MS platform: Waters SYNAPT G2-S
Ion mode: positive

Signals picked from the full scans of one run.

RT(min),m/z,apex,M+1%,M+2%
10.73,218.867,3.6e3,-,-
10.73,264.872,3.2e3,-,-
10.73,191.941,2.0e3,-,-
10.73,236.877,1.3e3,-,-
10.73,190.872,1.3e3,-,-
10.73,282.882,1.1e3,-,-
10.73,219.936,1.0e3,-,-
10.73,247.864,9.9e2,-,-
10.73,211.940,7.6e2,-,-
10.73,248.863,7.4e2,-,-
10.73,226.893,6.6e2,-,-
10.73,232.883,5.0e2,-,-
10.73,216.872,4.8e2,-,-
10.79,162.969,4.7e2,-,-
10.81,113.963,6.4e3,-,-
10.81,141.959,3.5e3,-,-
10.81,131.974,2.9e3,-,-
10.81,196.919,2.5e3,-,-
10.81,193.930,2.4e3,-,-
10.81,227.175,1.8e3,-,-
10.81,172.862,1.5e3,-,-
10.81,202.873,1.2e3,-,-
10.81,170.914,9.0e2,-,-
10.81,201.865,7.9e2,-,-
10.81,182.940,6.0e2,-,-
10.81,276.872,5.3e2,-,-
10.86,281.050,1.8e3,-,-
10.86,271.262,5.9e2,-,-
10.86,281.099,5.6e2,-,-
10.90,113.964,7.0e3,-,-
10.90,131.974,3.0e3,-,-
10.90,159.969,1.7e3,-,-
10.90,249.157,9.3e2,-,-
10.90,118.086,6.2e2,-,-
10.95,133.065,6.2e2,-,-
10.95,299.062,6.2e2,-,-
10.99,141.958,3.4e3,9,-
10.99,227.175,1.9e3,-,-
10.99,190.872,9.9e2,-,-
10.99,170.914,9.0e2,-,-
10.99,247.865,7.3e2,-,-
10.99,118.086,6.9e2,-,-
10.99,180.888,4.5e2,-,-
11.00,113.964,6.6e3,-,-
11.00,131.974,2.8e3,5,-
11.05,281.050,1.5e3,-,-
11.05,219.174,1.1e3,-,-
11.05,250.118,1.1e3,-,-
11.08,113.964,6.3e3,-,-
11.08,131.974,2.9e3,-,-
11.08,141.959,2.7e3,-,-
11.08,227.175,2.0e3,13,-
11.08,159.969,1.5e3,-,-
11.08,170.914,8.4e2,-,-
11.08,178.123,7.7e2,-,-
11.08,116.972,6.3e2,-,-
11.08,226.893,6.1e2,-,-
11.08,301.074,6.0e2,-,-
11.08,118.086,5.2e2,-,-
11.13,179.107,1.0e3,-,-
11.13,250.118,1.0e3,-,-
11.13,271.262,6.5e2,-,-
11.13,133.065,5.4e2,-,-
11.13,299.294,4.8e2,-,-
11.17,141.959,3.0e3,-,-
11.17,227.175,1.8e3,-,-
11.17,159.968,1.3e3,-,-
11.19,113.964,7.6e3,-,-
11.19,131.974,3.2e3,-,-
11.23,281.050,1.5e3,-,-
11.23,219.174,1.1e3,-,-
11.23,299.060,6.5e2,-,-
11.23,223.063,6.4e2,20,-
11.25,278.888,5.0e2,-,-
11.26,113.964,6.5e3,-,-
11.26,141.959,3.5e3,-,-
11.26,131.974,2.8e3,8,-
11.26,193.930,2.4e3,-,-
11.26,244.866,1.1e3,-,-
11.26,214.930,9.5e2,-,-
11.26,180.888,5.4e2,-,-
11.26,132.958,5.2e2,-,-
11.26,301.075,5.0e2,-,-
11.26,155.974,4.7e2,-,-
11.28,296.844,9.6e2,-,-
11.28,140.068,8.7e2,-,-
11.28,247.864,7.8e2,-,-
11.28,192.961,5.8e2,-,-
11.28,248.864,5.5e2,-,-
11.31,271.262,6.9e2,-,-
11.34,219.936,8.5e2,-,-
11.34,203.904,5.5e2,-,-
11.34,276.873,5.1e2,-,-
11.36,113.964,5.8e3,-,-
11.36,141.958,3.0e3,7,-
11.36,131.974,2.6e3,-,-
11.36,227.175,1.8e3,-,-
11.36,159.969,1.4e3,-,-
11.36,208.883,9.8e2,-,-
11.36,210.936,7.1e2,-,-
